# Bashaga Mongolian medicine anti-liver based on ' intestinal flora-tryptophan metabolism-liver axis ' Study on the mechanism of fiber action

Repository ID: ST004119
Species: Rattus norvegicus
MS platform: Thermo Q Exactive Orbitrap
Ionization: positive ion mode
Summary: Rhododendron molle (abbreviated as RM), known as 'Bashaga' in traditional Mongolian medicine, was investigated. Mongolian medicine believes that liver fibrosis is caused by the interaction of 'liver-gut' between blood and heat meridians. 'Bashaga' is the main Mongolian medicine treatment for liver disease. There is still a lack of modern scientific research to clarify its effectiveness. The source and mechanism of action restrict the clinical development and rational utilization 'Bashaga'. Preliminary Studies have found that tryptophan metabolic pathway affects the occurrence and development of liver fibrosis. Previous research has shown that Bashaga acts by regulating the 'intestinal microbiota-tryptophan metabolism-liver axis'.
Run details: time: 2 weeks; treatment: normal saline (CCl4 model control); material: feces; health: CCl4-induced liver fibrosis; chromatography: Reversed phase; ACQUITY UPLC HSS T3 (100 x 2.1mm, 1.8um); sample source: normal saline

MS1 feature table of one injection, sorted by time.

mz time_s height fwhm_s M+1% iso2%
155.1069 479 1.8e5 26 - -
475.3421 479 1.7e5 46 - -
239.2008 479 1.6e5 17 - -
219.2111 479 1.4e5 9 - -
137.1327 479 1.4e5 22 - -
278.2198 481 1.0e6 20 - -
453.3367 481 8.4e5 9 - -
586.4160 481 6.4e5 9 - -
293.2477 481 5.0e5 9 - -
329.2690 481 3.8e5 9 - -
394.1810 481 2.4e5 9 - -
393.3153 481 1.8e5 11 - -
137.0964 481 1.7e5 20 - -
141.0912 481 1.3e5 17 - -
445.3682 481 1.3e5 11 - -
498.2833 484 1.1e6 13 - -
322.2742 484 1.0e6 11 - -
603.4253 484 3.5e5 7 - -
375.3261 484 3.2e5 9 - -
405.3519 484 2.8e5 9 - -
395.2408 484 2.0e5 20 - -
464.3460 484 1.8e5 20 - -
100.0118 484 1.7e5 61 - -
112.5200 486 4.6e5 9 - -
481.2929 486 3.1e5 11 - -
109.5158 486 1.3e5 22 - -
409.3316 488 1.8e6 7 24 -
510.3557 488 9.6e5 9 - -
484.3426 488 9.4e5 7 - -
428.3609 488 8.6e5 11 - -
306.2794 488 6.8e5 11 - -
542.3904 488 6.5e5 9 - -
225.0912 488 6.1e5 9 - -
478.2933 488 4.9e5 11 - -
209.0963 488 4.4e5 11 - -
475.3269 488 2.8e5 7 - -
502.3591 488 2.1e5 22 - -
245.1901 488 1.6e5 11 - -
323.2584 488 1.4e5 11 - -
498.3641 490 1.3e6 11 - -
405.3005 490 9.9e5 9 - -
548.3714 490 7.7e5 7 27 -
391.3208 490 7.1e5 9 - -
717.3961 490 6.8e5 22 37 -
427.2824 490 6.5e5 7 - -
357.2790 490 6.2e5 20 26 -
316.1834 490 4.0e5 26 33 -
371.2948 490 3.4e5 9 - -
601.3336 490 2.5e5 15 - -
431.3524 490 2.1e5 37 - -
461.3627 490 2.0e5 26 - -
739.3780 490 1.9e5 22 - -
100.0144 490 1.5e5 44 - -
632.3624 490 1.5e5 26 - -
418.7715 490 1.4e5 41 - -
339.2898 490 1.3e5 17 - -
329.2481 490 1.3e5 28 - -
425.3417 492 1.9e6 9 - -
508.3769 492 4.2e5 11 40 -
130.1541 492 2.4e5 63 - -
265.2528 492 2.0e5 15 - -
403.2843 492 1.9e5 13 - -
497.3243 495 1.4e6 9 40 -
454.3378 495 1.3e6 15 - -
421.3467 495 1.1e6 11 32 -
209.1901 495 5.7e5 9 - -
146.0602 495 5.4e5 13 - -
192.0657 495 3.9e5 11 - -
548.3378 495 2.4e5 11 - -
112.9672 495 2.1e5 115 - -
381.3154 495 1.5e5 24 - -
349.2353 497 1.1e6 11 19 -
363.2896 497 5.0e5 9 - -
112.5197 497 4.4e5 20 - -
203.9714 497 2.4e5 83 - -
844.4902 497 2.1e5 30 - -
459.2932 497 1.6e5 9 - -
286.9066 497 1.3e5 28 - -
441.3370 499 1.5e6 11 - -
383.2948 499 1.5e6 9 - -
459.3474 499 1.5e6 9 38 -
401.3054 499 8.5e5 9 - -
369.2793 499 8.1e5 7 - -
774.4842 499 7.8e5 13 44 -
177.1640 499 6.9e5 9 - -
374.7270 499 4.9e5 63 - -
399.2723 499 4.6e5 9 - -
359.2791 499 3.0e5 9 - -
760.5059 499 2.5e5 15 - -
282.9107 499 1.5e5 39 - -
529.3402 499 1.3e5 28 - -
140.9514 499 1.3e5 52 - -
184.0032 499 1.3e5 24 - -
410.3117 501 1.6e6 9 16 -
397.3833 501 1.0e6 22 33 -
319.2248 501 9.1e5 11 - -
387.2897 501 6.4e5 9 - -
440.2864 501 1.7e5 39 - -
181.9885 501 1.5e5 39 - -
507.3686 501 1.4e5 11 - -
409.3317 503 1.7e6 9 25 -
351.2896 503 1.4e6 9 - -
455.3529 503 1.1e6 9 - -
286.2824 503 1.9e5 11 - -
243.0026 503 1.5e5 37 - -
366.2854 505 1.2e6 9 - -
515.3194 505 9.8e5 11 33 -
313.2738 505 8.9e5 9 25 -
452.3138 505 6.5e5 9 - -
361.2742 505 6.3e5 9 - -
331.2846 505 5.7e5 9 - -
371.2409 505 4.7e5 11 - -
482.3247 505 4.3e5 9 - -
359.2584 505 3.3e5 11 - -
510.3645 505 3.1e5 11 - -
200.2501 505 2.7e5 46 - -
298.2745 505 2.0e5 9 - -
151.0756 505 2.0e5 22 - -
431.3151 505 1.8e5 26 - -
251.1643 505 1.4e5 13 - -
351.2530 508 8.3e5 9 - -
296.2587 508 7.8e5 9 - -
357.2792 508 6.4e5 9 - -
499.3405 508 5.5e5 11 - -
433.3316 508 4.7e5 13 - -
401.2691 508 4.3e5 9 - -
267.1957 508 3.1e5 13 - -
323.2583 508 2.7e5 9 - -
191.1068 508 2.7e5 11 - -
343.2302 508 1.7e5 13 - -
381.2616 508 1.6e5 15 - -
375.2284 508 1.4e5 35 - -
363.2897 510 1.2e6 9 - -
775.4382 510 5.8e5 22 59 18
132.0354 510 3.7e5 35 - -
395.2406 510 3.4e5 13 - -
305.2476 510 3.3e5 9 - -
121.0289 512 1.2e6 9 - -
301.1412 512 7.1e5 9 - -
456.4416 512 5.8e5 9 - -
344.2800 512 5.2e5 13 - -
339.2893 512 3.4e5 9 - -
322.2592 512 3.2e5 13 - -
249.2580 512 3.1e5 11 - -
327.2142 512 3.1e5 9 - -
776.5362 512 2.8e5 11 - -
413.3419 512 2.5e5 85 - -
388.2226 512 1.6e5 39 - -
157.9888 512 1.6e5 89 - -
142.9914 512 1.4e5 37 - -
303.1809 514 1.4e6 6 - -
338.2691 514 9.3e5 9 - -
205.1954 514 9.1e5 9 - -
345.2044 514 8.2e5 37 39 -
212.1436 514 7.3e5 15 - -
267.2685 514 6.1e5 11 - -
353.1624 514 5.4e5 9 - -
732.5102 514 4.8e5 6 - -
394.1894 514 2.9e5 11 - -
201.2355 514 2.7e5 37 - -
108.0234 514 1.9e5 45 - -
812.5277 514 1.9e5 26 - -
158.1906 514 1.5e5 50 - -
341.2842 516 2.1e6 6 - -
437.3417 516 2.0e6 9 34 -
228.2326 516 4.9e5 13 - -
515.2785 516 4.3e5 6 - -
195.1384 516 2.3e5 17 - -
251.2007 516 1.9e5 11 - -
790.5162 516 1.7e5 20 - -
479.2777 516 1.6e5 13 - -
834.5412 516 1.5e5 22 - -
303.2322 516 1.5e5 13 - -
130.5220 516 1.5e5 85 - -
147.1211 516 1.4e5 48 - -
441.3372 518 1.6e6 17 31 -
441.2618 518 5.3e5 13 - -
688.4840 518 5.0e5 11 - -
263.2010 518 3.0e5 11 - -
404.2492 518 1.6e5 11 - -
483.3451 521 1.4e6 11 33 -
661.4628 521 4.4e5 15 - -
200.2531 521 1.5e5 33 - -
644.4575 523 9.7e5 9 34 -
504.3066 523 7.9e5 9 - -
746.4889 523 1.6e5 13 - -
467.2409 525 1.7e6 6 - -
335.2583 525 1.7e6 6 - -
261.2217 525 1.6e6 6 - -
399.3262 525 1.0e6 11 - -
443.3167 525 6.6e5 9 38 -
339.2898 525 6.2e5 15 - -
327.2515 525 5.0e5 11 - -
832.5264 525 4.7e5 13 - -
469.3301 525 3.5e5 13 - -
366.3222 525 2.7e5 11 - -
383.3676 525 2.5e5 26 - -
291.1956 525 1.4e5 17 - -
227.2008 527 2.2e6 9 - -
209.1902 527 2.1e6 9 - -
